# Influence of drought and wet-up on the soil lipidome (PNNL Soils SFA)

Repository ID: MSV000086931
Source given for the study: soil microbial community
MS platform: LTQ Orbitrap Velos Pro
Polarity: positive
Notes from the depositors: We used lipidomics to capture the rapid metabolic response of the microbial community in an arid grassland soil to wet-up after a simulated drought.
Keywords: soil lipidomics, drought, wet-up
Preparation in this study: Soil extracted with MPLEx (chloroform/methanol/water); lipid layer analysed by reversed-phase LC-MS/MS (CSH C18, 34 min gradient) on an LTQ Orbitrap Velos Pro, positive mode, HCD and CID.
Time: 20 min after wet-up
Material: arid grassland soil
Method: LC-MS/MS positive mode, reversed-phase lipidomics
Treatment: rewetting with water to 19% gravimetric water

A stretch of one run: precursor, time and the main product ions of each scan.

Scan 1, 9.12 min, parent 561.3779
177.0347,999 543.4214,198 144.9798,154 251.0740,109 493.3574,89 487.3729,41 505.2870,31 425.2245,27 437.2811,24 542.4977,24

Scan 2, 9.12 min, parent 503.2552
133.0375,999 485.4172,301 369.1031,96 187.0057,93 444.3496,67 486.3956,55 467.2893,51 447.2411,45 435.2869,44 243.1622,41

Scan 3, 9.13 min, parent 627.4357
569.4410,999 609.4514,739 568.8082,105 591.3968,99 608.7607,72 559.3882,69 571.4471,57 610.4548,39 581.5687,35 567.5811,31

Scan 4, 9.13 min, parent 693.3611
675.5209,999 625.3936,841 605.3738,762 674.5868,383 637.3929,304 635.4926,195 569.3425,184 567.2867,155 624.5091,153 657.5919,120

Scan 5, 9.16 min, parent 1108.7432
1090.7634,999 661.4413,514 643.4972,277 1024.8801,148 852.6288,144 1039.6553,107 799.7227,100 1040.7871,85 1064.7976,82 1072.7089,77

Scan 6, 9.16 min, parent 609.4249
353.2359,999 295.1935,150 323.2259,124 279.1996,61 296.1962,48 95.0850,47 109.1009,40 423.2494,33 135.1167,33 147.1172,26

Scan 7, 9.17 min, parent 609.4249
551.3452,999 591.4539,432 353.2208,127 590.5159,97 541.3544,81 577.4677,44 483.3267,42 592.3607,37 573.4462,36 540.4507,32

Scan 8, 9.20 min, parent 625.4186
607.3691,999 567.4269,601 569.0742,205 557.4007,171 566.7552,113 589.5388,107 295.2034,74 556.4185,74 581.5326,70 593.3978,62

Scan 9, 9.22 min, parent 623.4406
295.1927,999 579.4199,500 367.2510,471 485.2416,440 605.4998,333 357.2096,280 497.3177,266 184.0733,262 393.3095,233 484.2426,215

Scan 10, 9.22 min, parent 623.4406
565.4155,999 605.4488,314 564.7598,144 555.4490,67 479.3395,57 587.5878,37 604.7772,36 579.4391,36 497.2990,35 510.3096,30

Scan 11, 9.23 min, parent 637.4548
561.4611,999 579.4084,293 493.3847,216 619.5468,132 560.5029,76 425.3744,64 569.4629,57 303.1801,45 427.3123,43 581.3773,36

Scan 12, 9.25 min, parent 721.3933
653.4127,999 703.5453,595 619.4120,495 585.3636,382 581.3748,248 665.4160,231 702.6840,187 637.3332,181 597.2693,173 652.7222,159

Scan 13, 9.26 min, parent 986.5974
968.7836,999 483.2731,352 967.8056,324 928.7424,243 950.8182,162 969.6717,154 951.7834,95 954.4180,94 917.7125,91 918.5425,82

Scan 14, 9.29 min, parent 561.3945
493.3275,999 425.2968,369 543.4294,364 177.0171,309 303.1217,234 561.3903,166 437.2906,148 369.2149,130 427.2404,114 542.4771,88

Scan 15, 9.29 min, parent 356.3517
324.3055,999 296.1878,717 295.2638,593 338.3556,444 170.0764,230 339.3057,221 337.3221,81 297.0875,80 300.1376,69 328.2699,57

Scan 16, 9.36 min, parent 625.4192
607.4630,999 567.4205,546 557.3801,180 569.3533,132 589.4725,123 512.4807,117 597.4555,98 608.3703,88 606.4325,75 526.5263,68

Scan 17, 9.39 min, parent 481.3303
413.2520,999 463.3591,300 357.1975,223 345.2110,121 273.1036,104 411.3627,85 289.1656,63 425.3097,53 462.4042,30 395.3423,29

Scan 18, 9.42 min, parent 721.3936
653.3922,999 703.4837,722 619.3312,494 581.2473,262 585.3152,254 702.5908,241 665.4162,225 597.3340,199 637.3834,154 685.4995,111

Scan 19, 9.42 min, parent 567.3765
499.3857,999 443.3358,351 549.4240,231 431.3256,211 498.5024,178 375.2628,143 359.2614,84 548.5638,72 481.3732,67 523.4102,65

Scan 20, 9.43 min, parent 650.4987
632.5394,999 582.4240,472 614.4760,167 631.7145,167 514.4454,157 633.4813,103 564.5363,98 581.4181,96 580.3793,90 592.6172,71

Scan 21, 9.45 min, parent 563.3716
307.1535,999 133.1009,876 355.1899,628 563.3782,612 495.3095,578 427.2470,493 393.2414,436 439.2471,424 291.1584,399 409.2365,375

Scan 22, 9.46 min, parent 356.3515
356.3486,999 324.2919,627 338.3482,312 339.3083,174 295.2709,154 296.2462,111 337.3155,51 300.1681,46 301.1663,40 312.3534,38

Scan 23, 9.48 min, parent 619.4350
493.4174,999 495.3520,865 551.3825,640 563.4306,272 601.5400,270 347.2245,216 415.2398,172 549.4103,129 343.2563,61 345.2567,41

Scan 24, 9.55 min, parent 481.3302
413.2600,999 463.3962,289 345.2155,162 357.1842,158 273.1292,120 289.1201,95 425.2926,55 411.3926,55 407.3781,48 462.5118,34

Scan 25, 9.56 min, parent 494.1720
240.2317,999 258.2421,195 466.3887,148 195.1379,74 240.2673,57 109.1006,42 135.1169,38 476.4138,34 290.1422,29 289.1441,28

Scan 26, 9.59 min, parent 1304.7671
1173.7302,999 1045.7004,481 927.6370,235 1074.7299,210 1287.0968,167 780.5473,141 1272.8195,82 1176.8755,76 1286.2629,55 914.6756,54

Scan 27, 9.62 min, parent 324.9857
307.1708,999 289.1467,299 249.2985,238 306.2887,194 279.0961,159 269.2368,157 239.2505,125 231.1795,125 275.2933,120 308.2567,114

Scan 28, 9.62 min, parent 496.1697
478.3851,999 479.4558,369 394.3057,83 460.5405,79 410.2433,77 440.3548,69 428.3010,68 464.2592,66 372.2217,64 292.2556,57

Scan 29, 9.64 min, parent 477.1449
459.3888,999 421.3829,194 442.4416,181 441.4475,158 409.1194,117 393.2984,98 460.3343,72 367.1148,65 391.3326,61 433.2653,50

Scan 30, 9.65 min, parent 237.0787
219.0570,999 149.0600,120 135.0930,82 201.2138,78 153.0892,73 163.1765,68 145.1060,66 121.1592,66 220.2762,54 179.1001,51

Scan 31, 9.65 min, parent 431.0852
342.9815,999 341.0003,174 342.0342,149 360.9121,94 413.3520,53 359.0329,22 375.3920,12 360.0845,10 307.0901,10

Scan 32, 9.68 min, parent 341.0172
324.9542,999 322.3367,331 323.3027,306 267.2191,136 285.1061,92 312.3513,75 298.2675,75 269.2474,57 297.1506,46 305.3299,46

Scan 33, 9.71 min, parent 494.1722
476.4436,999 477.4003,939 240.3015,825 466.5075,249 445.0222,171 409.9545,158 426.2523,154 459.3999,133 458.3904,114 163.1038,91

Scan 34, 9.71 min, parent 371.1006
266.9986,999 355.0695,895 285.0089,747 228.2318,379 315.1591,229 281.0506,114 247.0966,99 229.2357,91 353.1723,83 342.3631,69

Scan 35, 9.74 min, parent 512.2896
494.3742,999 484.3131,740 493.4380,280 495.4579,208 456.2961,200 255.1725,155 444.3713,138 483.3642,138 476.4078,122 468.4333,106

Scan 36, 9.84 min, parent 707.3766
639.3414,999 605.4128,562 689.5695,509 619.3952,416 651.3573,315 688.7538,205 583.4298,170 567.4077,118 571.2484,83 499.2827,80

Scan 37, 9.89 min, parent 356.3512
356.3490,999 324.2710,318 320.2210,199 338.2984,164 339.2600,43 301.2365,26 280.2846,24 310.2516,19 296.3203,15 321.2190,15

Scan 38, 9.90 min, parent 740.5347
459.2745,999 722.6234,175 721.7012,98 403.1995,77 723.5670,37 704.5765,29 599.6249,28 705.5310,19 672.4457,15 671.5792,14

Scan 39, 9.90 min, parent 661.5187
380.2464,999 320.2254,123 338.2361,26 573.3539,15

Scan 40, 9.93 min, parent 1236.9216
176.0913,999 322.1493,152 158.0798,105 1054.0198,90 827.0193,72 428.2348,72 641.3701,65 920.1487,65 1098.4418,62 110.0588,56

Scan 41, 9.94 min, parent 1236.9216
1218.9070,999 1200.8940,429 1072.9177,60 1204.8242,58 1219.6344,38 1192.8510,37 1167.7954,27 1228.3752,23 322.1142,22 1180.2140,20

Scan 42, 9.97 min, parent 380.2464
380.2467,999 320.2257,848 338.2364,196 98.9750,133

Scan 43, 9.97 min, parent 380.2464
320.2471,999 362.3409,250 363.3531,103 338.0174,100 361.3674,33 344.3379,29 324.2998,22 321.0900,22 282.2631,18 348.2942,18

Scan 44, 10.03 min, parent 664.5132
646.5464,999 608.4692,431 551.4318,283 596.4022,215 645.6883,188 647.4908,174 628.4956,115 607.5314,107 528.4633,94 550.3738,93

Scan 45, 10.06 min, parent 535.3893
517.4042,999 176.9963,705 467.3502,692 177.9776,620 179.0183,265 535.3941,263 479.3251,150 499.3828,100 516.5731,99 411.2629,98

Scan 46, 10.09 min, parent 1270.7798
1139.7371,999 1045.6899,581 1253.0487,453 1040.7375,287 1234.7874,156 746.5547,153 893.6380,106 1227.0155,66 958.2164,54 1235.8971,54

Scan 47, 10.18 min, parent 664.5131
551.4691,999 646.5739,649 608.4561,326 550.4356,279 533.4519,146 596.4529,121 245.2481,114 645.7322,106 647.6264,94 532.5040,86

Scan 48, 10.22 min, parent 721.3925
653.3691,999 619.3916,807 703.5993,762 702.7413,326 665.3859,268 581.3551,186 637.4326,157 597.3829,139 585.3538,115 685.6022,100

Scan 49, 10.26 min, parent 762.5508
482.4131,999 281.0999,562 744.6070,519 195.0361,219 594.4218,194 526.4276,169 743.6915,122 492.4377,102 478.4473,89 605.5195,70

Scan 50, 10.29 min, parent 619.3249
343.1704,999 563.2921,578 601.4592,536 551.3884,328 409.2344,154 495.3305,133 493.4470,124 600.6678,107 329.1631,100 483.3476,51

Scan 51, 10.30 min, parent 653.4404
551.3732,999 585.3259,978 635.4526,782 565.3830,557 569.2801,414 597.2833,388 293.0873,370 513.2201,334 483.3211,331 529.3699,220

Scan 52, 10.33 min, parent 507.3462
439.2558,999 489.3323,281 371.1919,165 383.1965,116 315.1357,109 437.2672,37 471.4344,31 451.2986,30 249.0311,22 461.3705,17

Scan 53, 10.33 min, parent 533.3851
177.0542,999 341.1741,108 145.0281,100 465.2994,58 277.1428,51 409.2355,49 275.1274,30 397.2362,29 339.1949,28 95.0851,21

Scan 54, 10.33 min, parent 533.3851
176.9532,999 465.2751,640 515.3788,504 144.9583,76 477.3061,61 497.3621,58 409.2429,54 514.4340,51 516.1775,40 463.2648,38

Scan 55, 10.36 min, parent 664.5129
551.4822,999 646.6067,778 550.5047,381 608.4473,331 533.4935,190 645.8241,173 245.1163,154 596.4666,127 532.5850,124 647.6371,110

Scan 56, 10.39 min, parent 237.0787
219.1144,999 195.0164,408 181.0464,265 201.1791,193 193.0874,119 163.1094,104 191.1132,103 137.0678,97 205.1881,94 176.1460,78

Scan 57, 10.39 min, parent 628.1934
610.5060,999 371.0823,644 609.5051,485 445.0688,219 592.6330,193 223.0040,170 593.4102,139 611.4956,136 355.0909,123 467.4286,92

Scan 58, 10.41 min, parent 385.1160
163.0602,999 281.0505,263 181.0708,104 299.0612,99 149.0446,74 237.0789,46 297.0458,40 147.0653,36 385.1184,18 133.0495,15

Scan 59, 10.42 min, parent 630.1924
612.5172,999 594.8874,231 611.5090,219 373.1603,194 613.3313,147 371.2091,119 447.2111,101 585.5117,101 562.4373,80 372.3820,80

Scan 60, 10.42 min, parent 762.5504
762.5503,999 195.1376,355 281.1742,260 167.1064,84 115.0751,59 526.4091,36 482.3838,36 594.3632,27 478.3889,26 177.1271,17

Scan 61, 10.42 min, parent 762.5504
482.4168,999 281.0717,737 744.5883,647 594.3846,273 195.0330,260 526.4839,169 743.7562,131 478.3716,103 492.4913,101 605.5305,76

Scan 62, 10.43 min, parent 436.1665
239.0755,999 237.0792,735 238.0800,303 163.0608,164 165.0569,86 158.1800,54 109.1010,51 112.8530,50 200.1757,47 343.3462,43

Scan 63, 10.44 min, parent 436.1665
387.1507,999 419.2424,235 239.0773,160 237.0622,142 386.3357,81 238.0796,51 385.3382,31 400.4061,26 389.4662,15 380.2885,12

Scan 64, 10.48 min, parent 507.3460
439.2903,999 489.4415,344 371.2071,135 315.1765,88 383.2530,86 471.4463,42 249.1140,38 451.3498,35 437.3978,26 285.3455,25

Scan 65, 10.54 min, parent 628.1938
610.5974,999 609.6749,415 371.1167,329 445.1107,145 593.2148,127 592.4677,105 611.4998,87 222.9933,76 467.5449,65 591.6210,63

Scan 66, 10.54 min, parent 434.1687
237.0788,999 416.2692,214 163.0602,116 281.0516,15 335.9177,13 220.1939,12 412.1356,12 318.9825,11 201.1416,10 151.8736,10

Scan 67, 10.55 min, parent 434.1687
385.0945,999 237.0475,306 417.2108,289 416.3895,263 415.4081,65 399.3305,29 398.4718,27 384.2047,25 402.4694,20 305.2574,15

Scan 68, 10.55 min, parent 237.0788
219.0323,999 181.1102,205 195.0662,193 121.0912,153 191.1100,140 201.1989,133 165.1229,107 167.2134,106 155.1315,98 137.1206,90

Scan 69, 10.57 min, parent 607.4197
589.4724,999 588.6680,101 539.4835,79 571.5601,71 551.3884,68 590.2715,64 549.2996,61 531.3495,27 491.2504,26 483.3346,23

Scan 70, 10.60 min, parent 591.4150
177.0543,999 178.0576,513 591.4146,304 179.0596,93 145.0282,59 146.0315,26 195.0648,14 251.0912,14

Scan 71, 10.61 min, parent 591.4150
177.0316,999 177.9873,459 251.0658,170 144.9963,161 252.0480,104 145.9987,66 516.4551,49 179.0176,39 572.5079,34 396.3552,34

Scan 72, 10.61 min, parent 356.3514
338.3188,999 301.1342,424 324.3642,244 310.2711,215 300.1545,190 339.2814,161 267.1141,150 296.3100,140 328.8599,86 328.0586,83

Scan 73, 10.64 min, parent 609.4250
591.5016,999 590.7711,187 551.2682,135 541.4273,102 553.3924,86 592.4688,84 567.6188,64 573.5256,63 563.4612,49 469.3575,41

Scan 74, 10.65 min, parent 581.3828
581.3903,999 377.1948,558 135.1166,359 289.1424,302 497.3259,302 307.1531,295 361.1996,292 359.1845,287 563.3704,264 389.1951,240

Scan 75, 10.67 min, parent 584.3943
499.3280,999 566.4692,427 567.3768,330 516.3348,240 411.2107,153 479.3302,135 498.5148,107 565.4778,103 380.2793,64 548.4480,63

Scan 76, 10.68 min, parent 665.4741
401.3591,999 384.3167,669 647.5875,534 646.8487,165 552.5078,151 597.4182,132 609.4931,98 629.5217,78 603.4632,68 566.4855,63

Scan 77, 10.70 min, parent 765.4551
177.0544,999 765.4574,375 145.0284,94 311.0913,68 178.0577,59 589.4103,28 117.0333,11

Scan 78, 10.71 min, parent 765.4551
176.9958,999 589.5032,908 747.6129,615 311.0638,267 746.7552,220 641.5129,122 353.0881,114 729.6172,94 691.5134,86 631.4534,75

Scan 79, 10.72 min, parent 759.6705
701.6719,999 683.6512,403 665.6752,331 741.5908,305 646.5930,76 723.6237,47 691.5927,45 742.5507,39 740.6046,37 702.4473,33

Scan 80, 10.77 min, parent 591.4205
177.0542,999 178.0576,531 591.4146,190 179.0595,114 145.0281,63 146.0314,29 195.0649,21 196.0683,12 251.0910,11

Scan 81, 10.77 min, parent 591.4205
176.9893,999 178.0013,502 144.9909,177 251.1193,144 573.4869,134 252.0639,97 179.0155,79 145.9635,65 572.5220,56 516.4637,42

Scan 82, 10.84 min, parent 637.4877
538.4109,999 520.4299,140 619.5679,128 217.0870,93 421.3680,81 330.2559,76 569.2814,40 609.4604,37 581.3316,31 213.1419,25

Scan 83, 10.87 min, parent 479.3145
461.3322,999 395.2824,251 341.2110,237 443.3824,77 371.2275,76 357.2347,69 423.3023,60 451.3788,55 437.2758,51 325.2931,51

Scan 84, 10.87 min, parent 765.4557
747.7785,999 176.9995,560 589.4525,520 746.6979,450 311.0817,217 729.5935,153 697.5470,118 707.5040,108 641.4438,91 691.5834,89

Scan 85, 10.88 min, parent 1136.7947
661.4767,999 846.6912,467 643.4728,427 1119.0326,398 971.9276,57 1100.9142,49 1104.8615,47 625.4454,40 592.5024,36 1118.4135,35

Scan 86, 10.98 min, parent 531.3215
475.2735,999 513.3793,241 245.1514,172 419.3471,76 463.3371,51 457.2990,38 512.5096,31 495.4205,17 189.1511,15 133.0300,12

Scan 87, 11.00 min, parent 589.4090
176.9983,999 571.4909,222 144.9756,143 570.5314,111 251.0162,95 545.4222,44 533.2672,39 515.4359,32 395.3424,25 475.3176,24

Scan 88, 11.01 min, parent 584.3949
567.3635,999 499.2273,905 566.4798,672 461.4088,379 411.1800,377 565.4645,312 393.2391,310 479.2881,199 516.3328,172 549.4312,143

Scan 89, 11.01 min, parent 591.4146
177.0543,999 178.0577,550 591.4174,148 179.0598,94 145.0282,71 151.0391,44 146.0316,24 95.0851,22 535.2994,22 195.0652,20

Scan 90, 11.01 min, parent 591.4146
533.3605,999 573.4628,458 177.0001,367 572.4678,189 177.9836,167 574.4113,90 144.9467,59 535.3437,53 555.4730,43 411.3906,40

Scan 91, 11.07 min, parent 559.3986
146.9616,999 541.4411,223 220.9814,99 540.5681,74 395.3369,71 491.3120,62 503.3507,46 119.0078,42 523.4954,29 542.3908,26

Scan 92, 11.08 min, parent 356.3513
356.3515,999 338.3416,10

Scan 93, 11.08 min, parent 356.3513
338.3106,999 339.3364,175 324.3077,127 328.2815,122 296.2549,102 300.0328,96 314.2747,94 337.3666,77 310.3515,68 273.1617,64

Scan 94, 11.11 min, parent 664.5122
565.4990,999 564.4542,310 646.5962,288 547.4747,147 608.4988,104 546.4360,103 645.7056,102 551.5031,69 448.4004,68 217.0880,55

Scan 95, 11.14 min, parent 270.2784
252.1068,999 172.1905,381 253.2097,305 214.2183,271 242.0875,263 158.1417,173 225.2385,166 235.1325,164 88.1148,110 189.0465,109

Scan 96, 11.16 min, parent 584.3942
499.3041,999 567.4639,338 411.2431,233 566.7161,127 479.3578,120 393.2399,106 461.3345,101 433.3164,58 481.3526,46 549.4120,37

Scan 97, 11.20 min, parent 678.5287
565.4702,999 660.4694,429 564.4933,272 661.5365,195 547.5227,140 245.1329,122 434.3870,80 359.3584,79 358.3349,76 246.2094,64

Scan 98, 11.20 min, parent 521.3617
453.3166,999 503.4467,159 385.2307,158 397.2737,121 329.1968,114 451.4204,38 341.2325,36 465.3719,34 502.6587,21 263.1072,20

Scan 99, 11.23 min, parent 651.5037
552.4337,999 538.4242,524 633.5468,150 231.1483,136 534.4791,135 344.2487,126 421.3744,108 520.4397,75 623.5236,58 583.4335,39

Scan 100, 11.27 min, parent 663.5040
565.5013,999 646.6180,506 564.4385,313 608.5125,195 547.4744,150 645.6424,102 546.5485,96 448.4485,95 217.1363,78 647.4436,72
